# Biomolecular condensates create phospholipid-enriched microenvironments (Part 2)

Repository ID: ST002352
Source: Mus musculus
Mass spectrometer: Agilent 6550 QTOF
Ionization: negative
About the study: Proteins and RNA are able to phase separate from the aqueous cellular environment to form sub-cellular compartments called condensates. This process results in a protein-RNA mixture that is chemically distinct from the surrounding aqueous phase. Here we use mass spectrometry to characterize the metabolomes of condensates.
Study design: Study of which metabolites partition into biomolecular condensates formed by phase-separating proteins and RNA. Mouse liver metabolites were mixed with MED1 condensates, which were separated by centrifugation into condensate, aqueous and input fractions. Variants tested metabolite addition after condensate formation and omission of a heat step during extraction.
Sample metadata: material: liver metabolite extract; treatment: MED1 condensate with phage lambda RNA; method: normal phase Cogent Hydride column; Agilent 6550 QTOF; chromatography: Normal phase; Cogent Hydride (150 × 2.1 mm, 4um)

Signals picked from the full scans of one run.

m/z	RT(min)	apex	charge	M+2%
254.913	9.51	3.1e4	-	-
565.044	9.51	2.3e4	-	-
304.060	9.51	2.0e4	-	-
606.070	9.51	1.8e4	-	-
424.987	9.51	1.3e4	-	-
99.009	9.51	9.9e3	-	-
156.999	9.53	1.9e4	-	-
275.052	9.53	1.3e4	-	-
368.992	9.55	3.6e4	-	-
304.065	9.55	2.0e4	-	-
632.086	9.55	1.8e4	-	-
302.009	9.55	1.2e4	-	-
290.008	9.55	1.1e4	-	-
154.949	9.56	4.7e4	-	-
186.975	9.56	4.3e4	-	-
370.985	9.56	1.7e4	-	-
294.987	9.56	1.6e4	-	-
562.920	9.56	1.1e4	-	-
60.017	9.58	4.4e4	-	-
94.981	9.58	3.0e4	-	-
235.046	9.58	2.4e4	-	-
330.094	9.58	1.8e4	-	-
542.952	9.60	3.6e4	-	-
283.264	9.60	3.1e4	-	-
247.941	9.60	2.8e4	-	-
176.057	9.60	2.2e4	-	-
247.058	9.60	2.0e4	-	-
544.949	9.60	1.8e4	-	-
331.072	9.60	1.8e4	-	-
607.132	9.60	1.6e4	-	-
309.000	9.60	1.4e4	-	-
473.023	9.60	1.4e4	-	-
349.920	9.60	1.3e4	-	-
604.067	9.60	1.1e4	-	-
258.922	9.61	2.0e4	-	-
335.903	9.61	1.8e4	-	-
324.919	9.61	1.6e4	-	-
447.031	9.61	1.4e4	-	-
289.268	9.61	1.3e4	-	-
350.915	9.63	3.7e4	-	-
333.038	9.63	3.2e4	-	-
430.836	9.63	2.9e4	-	-
352.858	9.63	2.2e4	-	-
373.009	9.63	2.0e4	-	-
338.008	9.63	2.0e4	-	-
306.908	9.63	1.8e4	-	-
474.843	9.63	1.5e4	-	-
202.946	9.63	1.5e4	-	-
396.866	9.63	1.4e4	-	-
235.923	9.63	1.4e4	-	-
136.992	9.63	1.3e4	-	-
413.021	9.63	1.3e4	-	-
208.935	9.63	1.2e4	-	-
157.062	9.64	3.4e4	-	-
306.962	9.64	2.5e4	-	-
156.003	9.64	2.2e4	-	-
117.928	9.64	2.2e4	-	-
293.177	9.64	1.9e4	-	-
260.957	9.64	1.7e4	-	-
196.904	9.64	1.4e4	-	-
412.825	9.64	1.4e4	-	-
418.076	9.64	1.2e4	-	-
365.065	9.74	4.7e4	-	-
659.080	9.78	2.4e4	-	-
152.535	9.79	4.1e4	-	-
205.035	9.79	2.4e4	-	-
651.115	9.81	4.5e4	-	-
635.142	9.81	3.0e4	-	-
366.044	9.81	2.9e4	-	-
328.058	9.83	2.3e4	-	-
130.993	9.83	1.9e4	-	-
405.108	9.84	1.9e4	-	-
344.031	9.86	4.5e4	-	-
339.048	9.86	2.7e4	-	-
312.900	9.86	2.5e4	-	-
361.001	9.86	2.4e4	-	-
488.029	9.86	1.8e4	-	-
244.988	9.86	1.8e4	-	-
156.999	9.86	1.8e4	-	-
171.074	9.86	1.7e4	-	-
294.993	9.88	3.6e4	-	-
359.039	9.88	3.2e4	-	-
294.890	9.88	3.1e4	-	-
173.004	9.88	3.0e4	-	-
311.902	9.88	2.9e4	-	-
321.038	9.88	2.3e4	-	-
247.941	9.88	1.9e4	-	-
160.025	9.88	1.9e4	-	-
322.035	9.88	1.9e4	-	-
173.958	9.88	1.7e4	-	-
117.928	9.88	1.6e4	-	-
336.050	9.89	3.0e4	-	-
175.938	9.89	2.8e4	-	-
98.957	9.89	2.7e4	-	-
170.992	9.89	2.2e4	-	-
156.003	9.89	2.0e4	-	-
194.990	9.89	1.9e4	-	-
342.004	9.89	1.7e4	-	-
128.036	9.94	4.5e4	-	-
102.056	9.94	3.5e4	-	-
